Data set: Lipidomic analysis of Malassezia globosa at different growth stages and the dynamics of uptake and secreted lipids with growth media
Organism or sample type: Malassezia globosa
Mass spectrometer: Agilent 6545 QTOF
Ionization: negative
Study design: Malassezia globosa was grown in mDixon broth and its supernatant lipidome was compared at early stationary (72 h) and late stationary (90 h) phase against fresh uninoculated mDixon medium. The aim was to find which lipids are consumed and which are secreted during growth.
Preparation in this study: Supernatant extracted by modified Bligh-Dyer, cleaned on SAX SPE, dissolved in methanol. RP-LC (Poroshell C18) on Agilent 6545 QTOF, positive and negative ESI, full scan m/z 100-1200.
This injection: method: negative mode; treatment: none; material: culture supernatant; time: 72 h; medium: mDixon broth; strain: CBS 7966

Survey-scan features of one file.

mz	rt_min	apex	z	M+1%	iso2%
496.215	1.24	9.8e2	-	-	-
1261.803	1.24	2.3e3	-	-	-
877.490	1.24	2.1e3	1	67	55
545.291	1.24	1.3e3	-	-	-
489.262	1.24	1.2e3	-	-	-
498.296	1.24	1.2e3	-	-	-
1328.282	1.24	1.1e3	-	-	-
883.558	1.24	1.1e3	-	-	-
809.115	1.24	9.7e2	-	-	-
407.957	1.24	9.6e2	-	-	-
236.106	1.24	9.5e2	-	-	-
858.580	1.25	2.4e3	-	-	-
290.140	1.25	1.9e3	1	29	-
809.297	1.25	1.7e3	-	-	-
1230.845	1.25	1.7e3	-	-	-
506.257	1.25	1.6e3	-	-	-
404.326	1.25	1.5e3	3	40	-
404.345	1.25	1.4e3	-	-	-
809.409	1.25	1.2e3	-	-	-
809.365	1.25	1.2e3	-	-	-
809.439	1.25	1.1e3	-	-	-
221.155	1.25	1.1e3	-	-	-
404.452	1.25	1.0e3	-	-	-
823.557	1.25	2.2e3	1	63	-
487.266	1.25	2.1e3	-	-	-
312.173	1.25	1.9e3	-	-	-
493.280	1.25	1.6e3	-	-	-
411.293	1.25	1.3e3	-	-	-
494.300	1.25	1.1e3	-	-	-
404.405	1.25	1.0e3	-	-	-
810.530	1.25	9.2e2	-	-	-
912.586	1.26	2.3e3	1	69	27
1262.808	1.26	1.6e3	-	-	-
381.233	1.26	1.5e3	-	-	-
541.283	1.26	1.3e3	-	-	-
1272.841	1.26	1.1e3	-	-	-
507.206	1.26	1.1e3	-	-	-
527.285	1.26	1.0e3	-	-	-
397.227	1.26	9.4e2	-	-	-
594.297	1.27	2.2e3	-	-	-
520.297	1.27	1.6e3	-	-	-
1267.821	1.27	1.5e3	-	-	-
566.286	1.27	1.4e3	-	-	-
549.289	1.27	1.3e3	-	-	-
569.293	1.27	1.2e3	-	-	-
504.298	1.27	1.1e3	-	-	-
866.580	1.27	1.1e3	1	49	-
596.297	1.27	1.0e3	-	-	-
705.443	1.27	9.3e2	-	-	-
523.289	1.27	2.2e3	-	-	-
495.296	1.27	2.0e3	-	-	-
309.175	1.27	2.0e3	1	28	-
294.181	1.27	1.9e3	-	-	-
898.607	1.27	1.6e3	1	58	-
496.298	1.27	1.6e3	-	-	-
571.293	1.27	1.3e3	1	58	38
488.269	1.27	1.1e3	-	-	-
570.295	1.27	9.8e2	-	-	-
854.579	1.27	9.4e2	1	60	-
297.154	1.28	1.5e3	-	-	-
513.308	1.28	9.1e2	-	-	-
499.288	1.28	9.1e2	-	-	-
132.013	1.28	1.9e3	-	-	-
576.228	1.28	1.6e3	-	-	-
337.207	1.28	1.6e3	-	-	-
475.269	1.28	1.5e3	-	-	-
939.635	1.28	1.2e3	-	-	-
566.297	1.28	1.1e3	-	-	-
104.997	1.28	9.5e2	-	-	-
574.201	1.29	2.5e3	1	45	82
910.588	1.29	2.4e3	1	65	-
564.316	1.29	2.3e3	1	43	-
907.606	1.29	1.8e3	-	-	-
967.627	1.29	1.7e3	1	46	-
574.272	1.29	1.4e3	-	-	-
770.490	1.29	1.3e3	1	71	-
353.201	1.29	1.2e3	-	-	-
561.318	1.29	1.1e3	-	-	-
179.014	1.29	9.5e2	-	-	-
922.545	1.29	9.2e2	1	58	-
562.301	1.29	1.8e3	1	51	-
204.017	1.29	1.7e3	-	-	-
892.578	1.29	1.5e3	-	-	-
589.319	1.29	1.3e3	-	-	-
221.023	1.29	9.4e2	-	-	-
817.515	1.30	2.1e3	-	-	-
928.599	1.30	1.8e3	1	63	-
742.459	1.30	1.6e3	1	42	-
561.392	1.30	9.2e2	-	-	-
311.224	1.31	1.4e3	-	-	-
287.224	1.31	1.1e3	-	-	-
205.014	1.32	2.4e3	-	-	-
561.280	1.32	1.1e3	-	-	-
406.269	1.33	1.0e3	-	-	-
130.042	1.33	9.1e2	-	-	-
138.859	1.34	1.3e3	-	-	-
168.836	1.34	1.3e3	-	-	-
157.871	1.34	1.0e3	-	-	-
313.239	1.35	1.7e3	-	-	-
169.833	1.35	1.3e3	-	-	-
841.603	1.36	1.3e3	1	48	-
840.601	1.37	1.7e3	1	37	36
923.638	1.37	1.6e3	1	47	-
218.929	1.37	9.5e2	-	-	-
887.615	1.37	2.1e3	1	60	-
517.291	1.37	1.4e3	-	-	-
909.623	1.37	1.1e3	1	55	-
572.326	1.37	1.1e3	1	49	-
744.491	1.37	1.1e3	-	-	-
395.245	1.37	9.6e2	-	-	-
532.238	1.37	9.5e2	-	-	-
433.356	1.38	2.4e3	-	-	-
468.290	1.38	1.6e3	1	39	-
519.331	1.38	1.6e3	-	-	-
475.324	1.38	1.4e3	-	-	-
433.279	1.38	1.4e3	-	-	-
758.507	1.38	1.3e3	-	-	-
530.212	1.38	1.1e3	-	-	-
745.495	1.38	9.2e2	-	-	-
239.129	1.38	9.8e2	-	-	-
479.338	1.39	2.2e3	1	45	-
548.319	1.39	2.0e3	1	29	-
595.152	1.39	9.3e2	-	-	-
500.300	1.39	1.2e3	-	-	-
593.154	1.39	1.2e3	-	-	-
479.340	1.40	2.3e3	1	44	-
449.292	1.41	1.4e3	-	-	-
493.337	1.42	2.0e3	1	31	-
177.016	1.42	1.0e3	-	-	-
116.026	1.42	1.6e3	-	-	-
463.272	1.43	1.9e3	1	34	-
509.276	1.45	1.3e3	-	-	-
121.041	1.45	1.0e3	-	-	-
389.271	1.46	2.5e3	1	24	-
221.801	1.46	1.4e3	-	-	-
426.266	1.46	1.1e3	-	-	-
490.355	1.46	9.8e2	-	-	-
171.831	1.47	1.1e3	-	-	-
109.041	1.47	2.2e3	-	-	-
114.936	1.49	1.0e3	-	-	-
854.578	1.50	1.2e3	-	-	-
982.990	1.51	1.8e3	-	-	-
157.872	1.51	1.3e3	-	-	-
303.162	1.52	9.5e2	-	-	-
174.828	1.52	1.4e3	-	-	-
146.964	1.52	1.1e3	-	-	-
598.115	1.53	1.3e3	-	-	-
555.330	1.54	2.3e3	1	40	-
287.223	1.54	1.6e3	-	-	-
334.211	1.54	1.1e3	-	-	-
1186.151	1.54	2.2e3	-	-	-
896.557	1.54	1.2e3	-	-	-
375.044	1.54	1.2e3	-	-	-
528.311	1.54	9.5e2	-	-	-
523.290	1.55	2.0e3	1	56	68
127.113	1.55	2.0e3	-	-	-
843.563	1.55	1.7e3	1	40	-
421.228	1.55	1.6e3	-	-	-
761.472	1.55	1.6e3	1	56	-
520.293	1.55	1.5e3	-	-	-
745.441	1.55	1.4e3	1	69	-
478.287	1.55	1.4e3	-	-	-
747.451	1.55	1.3e3	1	57	-
909.515	1.55	1.1e3	1	58	-
985.676	1.55	1.1e3	1	61	-
365.045	1.55	1.0e3	-	-	-
542.278	1.55	9.8e2	-	-	-
508.329	1.55	9.7e2	-	-	-
266.183	1.55	9.3e2	-	-	-
293.179	1.55	2.2e3	-	-	-
139.007	1.55	1.7e3	-	-	-
606.327	1.55	1.5e3	1	37	-
503.264	1.55	1.4e3	-	-	-
147.009	1.55	1.2e3	-	-	-
297.153	1.55	1.2e3	-	-	-
950.595	1.55	1.1e3	1	54	-
521.296	1.55	1.1e3	-	-	-
575.291	1.55	9.5e2	-	-	-
121.029	1.56	1.9e3	-	-	-
233.155	1.56	1.6e3	-	-	-
122.036	1.56	1.6e3	-	-	-
775.483	1.56	1.5e3	-	-	-
522.295	1.56	1.3e3	-	-	-
596.118	1.56	1.2e3	-	-	-
311.223	1.56	1.2e3	-	-	-
548.291	1.56	1.1e3	-	-	-
569.143	1.56	9.1e2	-	-	-
309.174	1.56	1.2e3	-	-	-
312.173	1.56	1.0e3	-	-	-
520.253	1.56	9.2e2	-	-	-
377.272	1.59	1.5e3	1	38	-
180.924	1.60	9.2e2	-	-	-
146.965	1.63	1.1e3	-	-	-
447.314	1.64	9.7e2	-	-	-
202.019	1.65	1.4e3	-	-	-
449.328	1.66	2.2e3	-	-	-
504.335	1.66	9.6e2	-	-	-
167.836	1.67	1.8e3	-	-	-
176.020	1.68	1.0e3	-	-	-
169.834	1.69	2.3e3	-	-	-
